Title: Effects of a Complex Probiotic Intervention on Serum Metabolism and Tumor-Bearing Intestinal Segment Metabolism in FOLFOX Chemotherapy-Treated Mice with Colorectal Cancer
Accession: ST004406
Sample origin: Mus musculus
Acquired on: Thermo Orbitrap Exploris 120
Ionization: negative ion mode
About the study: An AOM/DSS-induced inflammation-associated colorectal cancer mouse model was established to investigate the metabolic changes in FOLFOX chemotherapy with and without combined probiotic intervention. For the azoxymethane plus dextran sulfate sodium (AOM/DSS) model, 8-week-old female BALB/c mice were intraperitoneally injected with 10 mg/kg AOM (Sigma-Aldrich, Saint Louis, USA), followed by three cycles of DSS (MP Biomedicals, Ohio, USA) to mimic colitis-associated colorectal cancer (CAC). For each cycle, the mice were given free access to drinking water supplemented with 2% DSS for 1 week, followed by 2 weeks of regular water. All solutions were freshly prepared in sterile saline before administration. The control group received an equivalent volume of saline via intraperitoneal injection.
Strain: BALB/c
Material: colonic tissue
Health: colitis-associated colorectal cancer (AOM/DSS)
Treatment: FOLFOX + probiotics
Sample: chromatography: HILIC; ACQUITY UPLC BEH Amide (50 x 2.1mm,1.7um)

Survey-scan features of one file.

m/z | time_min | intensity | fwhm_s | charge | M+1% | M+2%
198.074 | 2.87 | 5.1e5 | 4 | - | - | -
173.008 | 2.87 | 4.2e5 | 13 | - | - | -
400.032 | 2.87 | 4.0e5 | 3 | - | - | -
291.005 | 2.87 | 4.0e5 | 3 | - | - | -
809.011 | 2.87 | 3.5e5 | 3 | - | - | -
323.077 | 2.87 | 3.3e5 | 5 | - | - | -
129.032 | 2.87 | 3.3e5 | 3 | - | - | -
416.010 | 2.87 | 3.2e5 | 3 | - | - | -
683.998 | 2.87 | 3.2e5 | 4 | - | - | -
472.236 | 2.87 | 3.2e5 | 4 | - | - | -
793.036 | 2.87 | 2.9e5 | 3 | - | - | -
142.998 | 2.87 | 2.3e5 | 11 | - | - | -
286.023 | 2.87 | 2.1e5 | 3 | - | - | -
270.046 | 2.87 | 2.0e5 | 3 | - | - | -
668.025 | 2.87 | 1.9e5 | 4 | - | - | -
117.068 | 2.87 | 1.8e5 | 3 | - | - | -
352.102 | 2.87 | 1.8e5 | 3 | - | - | -
214.048 | 2.87 | 1.8e5 | 3 | - | - | -
102.056 | 2.87 | 1.7e5 | 5 | - | - | -
342.096 | 2.87 | 1.6e5 | 5 | - | - | -
830.988 | 2.87 | 1.6e5 | 3 | - | - | -
685.992 | 2.87 | 1.5e5 | 3 | - | - | -
217.082 | 2.88 | 1.7e6 | 3 | 1 | 9 | -
258.082 | 2.88 | 8.2e5 | 4 | 1 | 15 | -
209.948 | 2.88 | 6.2e5 | 3 | - | - | -
305.248 | 2.88 | 5.6e5 | 66 | - | - | -
417.999 | 2.88 | 5.0e5 | 5 | - | - | -
274.060 | 2.88 | 4.7e5 | 4 | - | - | -
433.973 | 2.88 | 4.5e5 | 5 | - | - | -
333.986 | 2.88 | 4.3e5 | 5 | 1 | 17 | 21
543.001 | 2.88 | 3.4e5 | 4 | 1 | 24 | 43
417.059 | 2.88 | 3.1e5 | 4 | - | - | -
312.086 | 2.88 | 2.5e5 | 3 | - | - | -
493.983 | 2.88 | 2.0e5 | 5 | - | - | -
574.956 | 2.88 | 1.9e5 | 4 | - | - | -
213.012 | 2.88 | 1.9e5 | 3 | - | - | -
478.007 | 2.88 | 1.8e5 | 5 | - | - | -
705.975 | 2.88 | 1.6e5 | 4 | - | - | -
271.967 | 2.88 | 1.5e5 | 5 | - | - | -
266.018 | 2.89 | 1.0e6 | 7 | - | - | -
